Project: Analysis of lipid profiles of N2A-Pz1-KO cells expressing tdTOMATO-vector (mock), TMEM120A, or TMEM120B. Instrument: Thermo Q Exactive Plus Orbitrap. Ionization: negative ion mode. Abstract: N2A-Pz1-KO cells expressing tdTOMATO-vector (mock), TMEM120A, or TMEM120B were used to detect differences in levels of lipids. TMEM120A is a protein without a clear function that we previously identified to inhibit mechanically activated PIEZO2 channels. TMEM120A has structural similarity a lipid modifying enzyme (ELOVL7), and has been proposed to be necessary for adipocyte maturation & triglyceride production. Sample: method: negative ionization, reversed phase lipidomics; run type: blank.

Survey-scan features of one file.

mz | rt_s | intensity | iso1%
241.217 | 964 | 2.0e5 | -
213.186 | 965 | 1.1e5 | -
253.217 | 967 | 1.2e5 | -
287.994 | 968 | 7.6e5 | -
428.874 | 969 | 1.8e5 | -
488.895 | 969 | 1.3e5 | -
266.151 | 972 | 1.3e5 | -
326.187 | 972 | 1.5e5 | -
426.877 | 972 | 1.0e5 | -
243.899 | 973 | 9.2e4 | -
239.129 | 977 | 9.0e4 | -
288.030 | 978 | 4.6e5 | -
285.271 | 978 | 1.2e5 | -
257.240 | 980 | 1.1e5 | -
745.781 | 982 | 9.2e4 | 64
242.176 | 984 | 2.7e5 | -
234.976 | 988 | 2.0e5 | 9
417.322 | 991 | 8.1e4 | -
467.244 | 992 | 1.8e5 | -
623.917 | 993 | 1.8e5 | -
227.202 | 997 | 2.3e5 | 19
340.203 | 999 | 1.2e5 | -
286.039 | 999 | 8.4e4 | -
277.181 | 1000 | 2.0e5 | -
201.025 | 1002 | 2.2e5 | -
234.976 | 1006 | 1.8e5 | -
201.025 | 1006 | 2.3e5 | -
430.871 | 1016 | 1.5e5 | -
286.039 | 1018 | 8.3e4 | -
429.054 | 1020 | 8.4e4 | 25
479.323 | 1025 | 1.3e5 | -
234.976 | 1028 | 1.8e5 | -
286.039 | 1029 | 9.1e4 | -
292.025 | 1033 | 1.7e5 | -
429.054 | 1033 | 9.1e4 | -
429.054 | 1041 | 8.8e4 | -
241.217 | 1043 | 1.8e5 | -
234.976 | 1045 | 2.1e5 | -
286.039 | 1047 | 1.0e5 | -
241.217 | 1049 | 1.9e5 | -
286.039 | 1054 | 9.2e4 | -
286.039 | 1060 | 1.0e5 | -
241.217 | 1067 | 1.9e5 | -
429.054 | 1072 | 1.0e5 | -
257.240 | 1073 | 9.9e4 | -
286.039 | 1074 | 9.5e4 | -
241.217 | 1076 | 1.6e5 | -
315.056 | 1076 | 1.5e5 | -
257.240 | 1077 | 9.2e4 | -
234.976 | 1078 | 2.0e5 | -
286.039 | 1080 | 1.0e5 | -
286.039 | 1082 | 9.8e4 | -
286.039 | 1090 | 1.1e5 | -
286.039 | 1093 | 1.1e5 | -
265.048 | 1098 | 8.8e5 | -
234.976 | 1098 | 1.9e5 | -
257.240 | 1104 | 9.8e4 | -
286.039 | 1104 | 9.5e4 | -
286.039 | 1108 | 1.2e5 | -
234.976 | 1117 | 2.0e5 | -
286.039 | 1118 | 9.9e4 | -
286.039 | 1120 | 1.0e5 | -
266.051 | 1125 | 1.5e5 | -
286.039 | 1125 | 1.2e5 | -
286.039 | 1131 | 1.1e5 | -
286.039 | 1135 | 9.9e4 | -
286.039 | 1140 | 1.1e5 | -
429.055 | 1142 | 1.4e5 | -
241.217 | 1143 | 1.8e5 | -
370.013 | 1149 | 1.6e5 | -
285.271 | 1149 | 9.6e4 | -
286.039 | 1149 | 1.3e5 | -
347.051 | 1150 | 2.9e5 | -
288.010 | 1155 | 1.8e5 | -
286.039 | 1157 | 1.1e5 | -
286.039 | 1161 | 9.5e4 | -
286.039 | 1164 | 1.1e5 | -
286.039 | 1167 | 1.2e5 | 12
225.995 | 1171 | 1.2e5 | -
203.033 | 1171 | 4.0e6 | -
286.039 | 1174 | 1.2e5 | -
286.039 | 1177 | 1.3e5 | -
285.271 | 1179 | 9.7e4 | -
286.039 | 1183 | 1.1e5 | -
257.240 | 1183 | 8.4e4 | -
286.039 | 1186 | 1.2e5 | 14
241.217 | 1189 | 1.6e5 | -
286.039 | 1190 | 1.1e5 | -
241.217 | 1191 | 1.8e5 | -
234.976 | 1192 | 2.0e5 | -
286.039 | 1195 | 1.2e5 | -
257.240 | 1197 | 8.2e4 | -
286.039 | 1202 | 1.2e5 | -
286.039 | 1204 | 1.2e5 | -
234.976 | 1211 | 1.9e5 | -
234.976 | 1216 | 2.0e5 | -
286.039 | 1216 | 1.3e5 | -
286.039 | 1219 | 1.2e5 | -
227.202 | 1220 | 1.9e5 | -
257.240 | 1223 | 8.5e4 | -
